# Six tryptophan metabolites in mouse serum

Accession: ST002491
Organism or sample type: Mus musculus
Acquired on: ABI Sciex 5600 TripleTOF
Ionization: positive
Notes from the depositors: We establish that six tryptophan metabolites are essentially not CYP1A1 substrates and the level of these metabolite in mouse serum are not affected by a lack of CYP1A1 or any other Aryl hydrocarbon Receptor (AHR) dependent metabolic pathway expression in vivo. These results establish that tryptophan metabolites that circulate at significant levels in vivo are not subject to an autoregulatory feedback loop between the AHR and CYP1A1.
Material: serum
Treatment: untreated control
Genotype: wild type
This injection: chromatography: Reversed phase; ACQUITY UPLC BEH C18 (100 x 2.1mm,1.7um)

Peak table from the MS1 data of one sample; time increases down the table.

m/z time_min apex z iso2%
182.9619 3.72 3.0e2 - -
274.1715 3.72 2.9e2 - -
190.9328 3.72 2.8e2 - -
156.9659 3.72 2.7e2 - -
55.0084 3.72 2.6e2 - -
495.3166 3.72 2.0e2 - -
294.8628 3.72 1.9e2 - -
289.2022 3.72 1.9e2 - -
445.2411 3.72 1.8e2 - -
291.9520 3.72 1.8e2 - -
437.2765 3.72 1.7e2 - -
539.3447 3.72 1.6e2 - -
183.9280 3.72 1.6e2 - -
275.1631 3.72 1.6e2 - -
161.9710 3.72 1.3e2 - -
198.0808 3.72 1.2e2 - -
80.0496 3.72 8.9e1 - -
432.2673 3.76 1.3e2 - -
403.2287 3.76 1.1e2 - -
187.0936 3.80 5.9e2 - -
56.0497 3.80 7.3e1 - -
254.1361 3.84 1.6e3 - -
199.0578 3.84 2.9e2 - -
286.1359 3.84 1.9e2 - -
360.2081 3.84 1.6e2 - -
101.0595 3.88 4.3e2 - -
139.0751 3.88 3.2e2 - -
167.0693 3.88 3.2e2 - -
173.0788 3.88 2.7e2 - -
139.9632 3.88 2.6e2 - -
255.0849 3.88 2.4e2 - -
454.3049 3.88 2.3e2 - -
154.9663 3.88 1.4e2 - -
119.0871 3.88 1.4e2 - -
467.3215 3.92 7.5e2 - -
345.1884 3.92 2.9e2 - -
182.9832 3.92 2.3e2 - -
374.2234 3.92 2.1e2 - -
369.1933 3.92 1.8e2 - -
355.0685 3.92 1.4e2 - -
